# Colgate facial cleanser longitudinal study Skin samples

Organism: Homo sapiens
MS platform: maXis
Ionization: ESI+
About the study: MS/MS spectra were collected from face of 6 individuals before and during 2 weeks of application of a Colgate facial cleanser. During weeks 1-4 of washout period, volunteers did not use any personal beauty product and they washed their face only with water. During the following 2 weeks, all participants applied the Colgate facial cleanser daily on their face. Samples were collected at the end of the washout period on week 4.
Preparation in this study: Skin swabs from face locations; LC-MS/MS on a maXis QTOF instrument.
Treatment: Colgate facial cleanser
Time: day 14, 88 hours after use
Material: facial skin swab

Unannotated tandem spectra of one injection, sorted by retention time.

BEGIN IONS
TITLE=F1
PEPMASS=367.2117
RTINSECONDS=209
175.070 41
181.082 41
208.090 34
211.091 28
243.099 52
246.131 37
281.181 23
282.083 29
285.272 34
299.181 35
320.217 42
323.135 36
331.183 42
342.177 38
344.174 40
345.147 45
347.197 37
349.213 56
365.131 100
365.204 88
END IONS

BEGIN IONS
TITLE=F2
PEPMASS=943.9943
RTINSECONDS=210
113.055 6
187.085 8
191.103 7
234.076 7
236.013 5
247.137 5
289.062 9
326.011 7
339.938 10
341.010 12
371.078 6
396.111 7
431.121 14
466.228 5
481.315 9
591.760 5
619.219 5
717.478 5
849.401 7
911.263 5
922.019 6
943.997 100
END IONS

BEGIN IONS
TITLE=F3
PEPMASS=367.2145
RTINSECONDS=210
117.057 100
167.032 45
184.075 63
193.063 37
206.195 49
209.081 46
218.091 41
225.105 39
250.803 41
251.120 76
267.061 26
283.151 36
293.132 61
293.179 26
311.089 32
317.210 38
320.156 28
331.178 26
347.190 41
349.195 36
365.143 79
365.198 96
END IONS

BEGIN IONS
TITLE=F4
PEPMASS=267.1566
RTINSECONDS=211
111.117 75
153.083 75
185.114 58
193.123 55
229.046 89
245.106 100
259.078 10
END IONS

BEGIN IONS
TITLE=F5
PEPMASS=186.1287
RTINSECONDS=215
81.072 37
151.111 38
161.996 28
163.110 100
181.137 25
186.132 49
END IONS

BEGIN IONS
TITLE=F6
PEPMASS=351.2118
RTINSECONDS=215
167.071 21
177.046 25
217.065 33
277.152 15
291.162 23
301.166 27
327.151 23
333.186 30
333.224 19
345.947 7
349.161 100
349.185 83
349.274 17
349.339 22
END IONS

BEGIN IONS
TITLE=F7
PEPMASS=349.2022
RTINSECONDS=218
95.053 40
139.048 61
181.076 36
187.039 61
207.138 43
223.115 19
237.121 43
241.055 37
273.177 35
285.098 48
298.208 60
315.142 45
327.167 43
328.153 61
333.215 17
347.137 12
349.205 100
END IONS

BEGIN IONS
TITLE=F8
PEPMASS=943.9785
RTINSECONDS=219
127.073 76
251.068 82
255.018 63
263.147 78
269.184 47
273.147 49
293.121 58
304.215 50
322.074 54
331.128 100
363.195 77
365.166 50
375.129 100
429.150 65
451.118 62
492.192 58
500.316 71
590.218 70
629.376 66
686.411 50
691.405 61
813.940 52
END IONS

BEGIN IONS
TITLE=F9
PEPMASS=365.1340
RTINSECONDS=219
149.182 28
150.090 96
167.080 75
175.079 100
193.133 96
251.123 63
267.154 20
279.093 70
286.182 69
308.146 75
309.159 70
335.227 89
359.217 61
360.992 20
361.239 92
363.183 73
END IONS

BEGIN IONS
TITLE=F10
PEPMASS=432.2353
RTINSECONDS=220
133.082 13
165.136 15
224.141 19
233.069 18
234.106 12
269.041 14
284.090 13
293.206 100
294.213 14
296.141 15
306.163 20
311.179 12
317.124 12
328.180 11
367.237 20
369.199 12
374.230 16
388.261 16
395.231 12
401.024 13
403.127 19
430.338 23
END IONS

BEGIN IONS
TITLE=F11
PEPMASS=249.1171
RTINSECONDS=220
93.046 100
184.104 98
185.046 57
193.095 20
207.120 65
231.134 55
231.201 54
END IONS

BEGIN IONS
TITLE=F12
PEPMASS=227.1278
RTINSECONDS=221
97.096 15
109.100 13
127.112 26
138.096 16
139.104 16
163.116 17
172.025 16
172.118 14
191.175 7
192.181 12
201.048 11
204.015 8
207.137 15
209.122 22
209.147 12
209.184 26
227.125 100
END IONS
